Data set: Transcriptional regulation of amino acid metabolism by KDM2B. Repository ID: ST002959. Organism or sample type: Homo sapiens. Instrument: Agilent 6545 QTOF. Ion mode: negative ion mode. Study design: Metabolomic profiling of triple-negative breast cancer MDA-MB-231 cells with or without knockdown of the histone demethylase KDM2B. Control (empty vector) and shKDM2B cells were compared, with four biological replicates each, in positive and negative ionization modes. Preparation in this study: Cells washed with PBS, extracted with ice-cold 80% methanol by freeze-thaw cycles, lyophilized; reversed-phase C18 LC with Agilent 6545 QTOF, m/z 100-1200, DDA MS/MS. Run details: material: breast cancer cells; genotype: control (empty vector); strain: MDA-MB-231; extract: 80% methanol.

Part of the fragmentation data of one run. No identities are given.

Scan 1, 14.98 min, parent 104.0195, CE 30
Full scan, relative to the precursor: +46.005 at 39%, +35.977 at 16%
87.374 54 | 85.612 51 | 82.418 56 | 72.134 100 | 58.619 49 | 53.119 49

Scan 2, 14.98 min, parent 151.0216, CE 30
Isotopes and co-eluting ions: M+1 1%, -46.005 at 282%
151.019 9 | 148.819 5 | 131.012 73 | 130.015 19 | 127.154 6 | 105.016 100 | 104.020 21 | 67.911 5

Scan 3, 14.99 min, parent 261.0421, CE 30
261.043 9 | 244.029 8 | 243.031 9 | 242.034 2 | 219.027 4 | 218.031 25 | 217.036 16 | 216.038 2 | 131.012 58 | 130.017 100 | 129.020 24

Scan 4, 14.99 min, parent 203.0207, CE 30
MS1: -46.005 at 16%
182.986 2 | 174.024 2 | 160.027 2 | 158.011 100 | 157.015 33 | 156.018 1 | 130.017 18 | 129.020 7

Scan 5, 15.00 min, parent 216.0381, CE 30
216.039 100 | 199.022 5 | 198.027 2 | 197.003 2 | 194.989 1 | 171.030 10 | 166.992 1 | 152.996 2 | 143.035 2 | 130.017 2 | 113.003 1 | 88.909 1 | 87.005 4 | 86.008 12 | 85.013 3 | 67.019 1 | 59.012 2 | 54.083 1

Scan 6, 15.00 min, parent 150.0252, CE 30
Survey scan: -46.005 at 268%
150.023 11 | 131.012 100 | 130.015 55 | 105.016 90 | 104.020 54

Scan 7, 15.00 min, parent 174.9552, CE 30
174.956 9 | 160.976 8 | 154.991 6 | 146.961 100 | 130.920 1 | 129.020 2 | 118.965 9 | 111.005 1 | 110.014 1 | 103.939 1 | 70.947 3

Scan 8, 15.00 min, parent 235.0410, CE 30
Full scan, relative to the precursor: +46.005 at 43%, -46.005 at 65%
235.043 17 | 218.031 68 | 217.033 43 | 216.036 5 | 214.995 26 | 197.058 5 | 194.986 10 | 189.036 46 | 188.040 21 | 175.019 5 | 174.022 15 | 173.027 7 | 170.986 6 | 166.992 5 | 159.007 12 | 158.011 6 | 151.000 7 | 145.028 9 | 144.031 4 | 131.012 8 | 130.017 4 | 105.016 4 | 104.020 11 | 103.000 100 | 102.004 16 | 89.004 18

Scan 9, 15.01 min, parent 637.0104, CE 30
617.014 24 | 608.782 17 | 597.016 26 | 577.001 29 | 557.001 22 | 536.996 29 | 533.005 17 | 516.977 20 | 512.998 27 | 492.991 73 | 472.981 74 | 452.974 100 | 432.997 25 | 429.008 16

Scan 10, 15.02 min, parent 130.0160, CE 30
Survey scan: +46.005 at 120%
87.044 87 | 74.042 76 | 72.948 100

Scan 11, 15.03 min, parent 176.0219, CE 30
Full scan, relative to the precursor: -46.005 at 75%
176.021 16 | 160.976 9 | 154.992 5 | 146.961 100 | 131.013 17 | 130.017 14 | 118.965 11 | 113.000 20 | 111.005 4 | 92.995 21 | 78.958 4 | 62.997 3 | 56.911 3

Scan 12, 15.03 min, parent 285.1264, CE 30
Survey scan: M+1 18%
285.126 100 | 264.987 10 | 250.821 2 | 244.983 9 | 216.990 6 | 180.992 3 | 172.999 9 | 137.000 2 | 122.985 2 | 108.935 2 | 93.033 7 | 86.058 2 | 78.957 36 | 59.013 29

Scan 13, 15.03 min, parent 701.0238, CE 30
701.029 42 | 557.001 46 | 536.996 47 | 516.988 100 | 496.984 82 | 476.980 63

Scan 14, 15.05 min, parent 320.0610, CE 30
303.044 21 | 302.051 83 | 301.052 35 | 298.992 12 | 289.033 24 | 288.034 31 | 278.984 23 | 277.050 17 | 276.055 14 | 258.045 23 | 254.986 20 | 246.023 11 | 244.026 13 | 216.990 16 | 214.994 14 | 189.036 42 | 188.039 65 | 187.041 12 | 175.019 95 | 174.022 100 | 149.958 10 | 145.028 12 | 131.841 10 | 131.012 30 | 130.015 28 | 50.070 9

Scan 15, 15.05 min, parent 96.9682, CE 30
79.956 7 | 78.957 100 | 55.954 2

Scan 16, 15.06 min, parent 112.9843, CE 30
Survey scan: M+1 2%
112.984 3 | 92.886 3 | 68.994 100 | 54.897 3

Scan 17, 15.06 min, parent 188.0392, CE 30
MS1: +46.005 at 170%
151.069 16 | 125.096 27 | 100.953 100 | 72.949 22 | 58.993 25 | 57.997 31

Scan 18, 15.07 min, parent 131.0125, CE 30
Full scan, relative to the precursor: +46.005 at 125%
131.012 100 | 98.287 53 | 87.922 57 | 73.162 59 | 72.318 98 | 69.821 54 | 65.874 54 | 56.451 57 | 53.132 63

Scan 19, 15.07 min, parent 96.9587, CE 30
96.958 100 | 93.584 2 | 89.754 2 | 79.956 5 | 78.957 82 | 69.583 18 | 66.660 2 | 53.737 2

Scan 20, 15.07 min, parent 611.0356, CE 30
591.001 61 | 571.000 45 | 551.003 71 | 530.992 100 | 511.009 46 | 490.986 72 | 471.990 34 | 470.980 41 | 467.002 57 | 446.993 63 | 442.995 47 | 426.993 60 | 425.000 42 | 402.974 36

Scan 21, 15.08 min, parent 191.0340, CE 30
174.024 1 | 170.986 6 | 146.937 31 | 145.012 2 | 142.991 1 | 133.011 1 | 131.012 3 | 130.017 11 | 129.020 4 | 127.017 2 | 111.007 4 | 105.016 5 | 103.919 5 | 102.947 100 | 99.995 1 | 87.924 6 | 58.993 19 | 57.997 2

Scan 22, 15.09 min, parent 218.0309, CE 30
218.031 100 | 201.016 1 | 200.020 3 | 173.025 7 | 172.027 7 | 171.030 1 | 145.029 2 | 144.031 2 | 130.017 1 | 88.008 1 | 87.005 7 | 86.008 3

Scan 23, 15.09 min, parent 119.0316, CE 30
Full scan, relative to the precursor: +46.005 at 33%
97.162 25 | 87.278 21 | 70.616 100 | 54.546 23

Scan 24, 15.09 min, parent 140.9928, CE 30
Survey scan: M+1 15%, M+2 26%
125.352 86 | 111.257 85 | 74.340 81 | 73.824 100 | 62.228 87 | 61.177 85 | 57.807 82 | 52.572 89

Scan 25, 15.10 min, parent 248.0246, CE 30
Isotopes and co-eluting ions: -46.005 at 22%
231.052 8 | 228.990 11 | 226.995 8 | 221.027 10 | 220.029 17 | 219.026 33 | 218.031 64 | 217.036 20 | 206.985 5 | 203.015 69 | 202.020 100 | 201.022 19 | 198.998 4 | 185.000 3 | 184.002 12 | 175.019 60 | 174.024 87 | 173.028 20 | 157.010 5 | 156.012 6 | 131.012 14 | 130.015 13 | 117.016 5 | 115.019 5 | 103.000 16 | 102.004 8 | 101.021 4 | 89.003 5

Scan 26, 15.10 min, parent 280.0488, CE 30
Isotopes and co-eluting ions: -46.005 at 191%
261.000 15 | 259.000 12 | 240.988 28 | 238.996 15 | 233.043 22 | 219.027 47 | 218.031 68 | 217.033 20 | 149.024 57 | 148.026 46 | 147.007 15 | 131.012 100 | 130.015 74

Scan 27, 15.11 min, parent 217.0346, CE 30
217.033 100 | 200.019 4 | 199.022 2 | 197.001 1 | 176.997 1 | 172.027 10 | 171.030 3 | 144.031 3 | 143.035 1 | 133.009 1 | 131.012 1 | 129.020 1 | 87.005 7 | 86.008 7 | 72.079 1

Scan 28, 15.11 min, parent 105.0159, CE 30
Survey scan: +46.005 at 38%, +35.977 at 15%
76.280 86 | 72.992 89 | 59.582 100 | 53.071 84

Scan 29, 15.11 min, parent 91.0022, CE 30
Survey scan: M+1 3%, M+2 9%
73.141 90 | 62.327 91 | 57.888 100

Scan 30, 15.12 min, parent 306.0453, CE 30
306.043 4 | 289.033 24 | 288.034 70 | 287.040 22 | 266.987 11 | 264.992 4 | 263.036 10 | 262.039 22 | 261.040 4 | 245.023 8 | 244.025 14 | 243.031 5 | 219.027 3 | 218.031 4 | 217.033 3 | 175.019 100 | 174.022 95 | 173.028 12 | 171.122 2 | 154.992 2 | 145.028 3 | 131.012 25 | 130.016 15 | 129.020 3 | 70.985 3

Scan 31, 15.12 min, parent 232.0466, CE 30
232.047 100 | 214.035 1 | 210.999 1 | 201.019 1 | 200.022 1 | 190.994 1 | 187.043 2 | 130.015 1 | 128.023 1 | 115.919 1 | 113.045 1 | 103.000 1 | 102.004 3 | 101.021 3 | 100.025 1 | 99.924 1 | 87.005 7 | 86.008 3 | 57.959 1

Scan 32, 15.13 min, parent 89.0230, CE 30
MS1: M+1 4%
89.023 100 | 72.482 7 | 71.146 11 | 61.466 7 | 58.936 7 | 51.588 7 | 50.915 7

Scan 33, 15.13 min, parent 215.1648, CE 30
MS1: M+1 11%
215.165 24 | 198.027 4 | 197.116 3 | 194.986 5 | 186.997 2 | 171.102 3 | 170.033 2 | 166.992 3 | 130.017 3 | 86.008 6 | 65.899 2 | 59.013 100

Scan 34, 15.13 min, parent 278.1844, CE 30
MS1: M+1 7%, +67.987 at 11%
278.186 100 | 235.190 2 | 234.188 8 | 234.049 3 | 233.192 15 | 233.043 5 | 232.047 5 | 229.273 2 | 221.117 3 | 218.031 4 | 217.033 5 | 211.055 2 | 206.162 6 | 205.158 17 | 192.990 3 | 148.026 4 | 147.007 6 | 146.011 3 | 145.028 8 | 133.008 3 | 131.012 21 | 130.015 6 | 123.034 2 | 72.949 2 | 60.016 3 | 59.012 70

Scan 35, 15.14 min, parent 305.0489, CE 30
288.034 45 | 287.039 54 | 286.042 13 | 284.993 4 | 264.992 8 | 262.038 14 | 261.044 14 | 259.039 2 | 244.983 8 | 244.026 11 | 243.031 9 | 220.986 4 | 218.034 2 | 216.990 4 | 201.013 3 | 175.019 40 | 174.024 100 | 173.027 35 | 172.032 3 | 154.992 2 | 145.028 6 | 144.031 3 | 131.012 15 | 130.017 17 | 129.020 4

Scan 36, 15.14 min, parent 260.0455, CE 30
260.046 8 | 243.031 13 | 242.035 8 | 218.031 10 | 217.033 28 | 216.038 10 | 174.997 1 | 131.012 27 | 130.017 100 | 129.020 62 | 128.023 5 | 69.940 2

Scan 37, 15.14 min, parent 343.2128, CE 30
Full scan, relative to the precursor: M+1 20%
343.214 79 | 325.205 8 | 322.992 10 | 312.041 4 | 311.133 3 | 302.984 6 | 300.054 4 | 283.190 4 | 282.978 5 | 281.212 9 | 262.995 3 | 216.168 4 | 215.165 88 | 199.007 22 | 145.050 49 | 141.814 3 | 127.039 15 | 101.059 9 | 84.052 3 | 83.049 100 | 81.033 4 | 59.964 3 | 59.012 3 | 51.021 3

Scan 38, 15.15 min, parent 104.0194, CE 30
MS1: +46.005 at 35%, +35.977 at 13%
71.987 100

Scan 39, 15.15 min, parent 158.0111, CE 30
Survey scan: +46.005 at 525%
158.011 26 | 149.024 3 | 148.026 2 | 138.999 2 | 131.012 100 | 130.015 96 | 129.020 10 | 114.987 10 | 113.059 2 | 112.005 2 | 104.020 2 | 102.987 6 | 92.994 3 | 87.005 3

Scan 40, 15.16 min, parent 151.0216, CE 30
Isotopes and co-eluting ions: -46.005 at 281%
134.924 7 | 131.012 76 | 130.017 18 | 105.016 100 | 104.020 18

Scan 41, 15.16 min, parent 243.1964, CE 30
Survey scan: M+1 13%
243.196 100 | 226.154 2 | 225.150 7 | 223.000 2 | 202.993 1 | 197.192 1 | 182.988 2 | 181.159 3 | 174.956 3 | 146.959 2 | 73.095 1 | 70.963 3

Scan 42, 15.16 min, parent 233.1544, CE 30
233.155 100 | 216.039 1 | 215.033 1 | 212.996 1 | 204.988 1 | 203.237 1 | 201.016 1 | 192.990 1 | 191.014 1 | 190.016 1 | 188.039 6 | 187.043 2 | 182.971 1 | 169.060 1 | 158.011 1 | 130.017 1 | 103.000 9 | 102.004 10 | 101.021 3 | 89.004 1 | 87.005 6 | 68.084 1

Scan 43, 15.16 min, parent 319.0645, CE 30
302.050 31 | 301.052 59 | 300.059 14 | 298.992 40 | 290.987 14 | 288.034 36 | 287.040 39 | 278.989 44 | 275.057 18 | 270.980 13 | 244.026 18 | 238.992 15 | 234.999 23 | 232.982 15 | 214.994 32 | 194.986 15 | 189.036 23 | 188.039 62 | 187.043 26 | 175.019 40 | 174.022 100 | 173.027 32 | 170.986 12 | 166.992 12 | 145.028 13 | 144.031 11 | 131.012 16 | 130.015 27

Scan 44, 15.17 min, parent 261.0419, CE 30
261.043 10 | 244.029 9 | 243.031 10 | 242.034 2 | 219.027 4 | 218.031 25 | 217.036 16 | 216.038 3 | 131.012 62 | 130.017 100 | 129.020 24

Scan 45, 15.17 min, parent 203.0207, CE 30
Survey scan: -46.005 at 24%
182.988 2 | 174.024 2 | 160.027 2 | 158.011 100 | 157.015 34 | 156.019 1 | 148.026 1 | 130.017 20 | 129.020 8

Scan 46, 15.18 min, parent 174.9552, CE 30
174.956 10 | 160.975 8 | 154.992 5 | 147.963 2 | 146.959 100 | 130.017 2 | 129.020 2 | 118.965 9

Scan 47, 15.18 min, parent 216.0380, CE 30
216.039 100 | 199.022 7 | 198.027 3 | 197.003 3 | 171.030 12 | 170.035 1 | 166.992 2 | 154.942 1 | 152.996 2 | 143.035 4 | 133.009 1 | 131.012 2 | 130.015 2 | 113.089 1 | 111.007 1 | 87.005 5 | 86.008 11 | 85.013 3 | 72.946 1 | 59.013 14

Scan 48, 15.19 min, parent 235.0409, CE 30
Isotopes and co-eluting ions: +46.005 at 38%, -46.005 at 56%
235.043 14 | 218.031 64 | 217.033 29 | 214.995 21 | 194.986 10 | 191.014 4 | 189.036 42 | 188.039 22 | 181.126 4 | 174.024 13 | 173.027 8 | 170.986 7 | 159.008 11 | 158.013 7 | 145.028 8 | 131.012 10 | 130.017 5 | 105.016 8 | 104.020 6 | 103.000 100 | 102.004 20 | 89.004 11 | 69.877 20

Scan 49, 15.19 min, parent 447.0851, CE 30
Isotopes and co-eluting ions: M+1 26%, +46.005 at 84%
447.083 69 | 439.121 4 | 435.124 11 | 426.984 2 | 422.113 11 | 421.105 100 | 406.979 3 | 386.993 3 | 381.109 11 | 379.100 3 | 340.982 2 | 283.001 2 | 167.875 1 | 63.027 1

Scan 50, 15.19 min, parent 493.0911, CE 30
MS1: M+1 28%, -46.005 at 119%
472.994 17 | 465.083 24 | 452.986 21 | 448.088 16 | 447.083 100 | 432.989 20 | 421.105 38 | 412.986 16 | 392.983 14 | 381.118 9 | 336.992 8 | 282.969 5 | 57.903 4 | 52.943 5

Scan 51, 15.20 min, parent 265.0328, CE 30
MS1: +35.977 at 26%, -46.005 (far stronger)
247.021 32 | 246.027 26 | 244.983 28 | 235.023 14 | 233.043 10 | 224.997 14 | 221.030 27 | 220.036 17 | 219.027 100 | 218.033 56 | 216.990 13 | 201.016 8 | 181.062 30 | 178.993 10 | 175.019 35 | 174.022 16 | 150.993 8 | 133.016 68 | 132.021 15 | 131.012 93 | 130.015 28 | 112.984 41 | 103.000 63 | 102.004 14 | 99.118 6 | 78.957 20 | 68.994 17 | 63.994 8
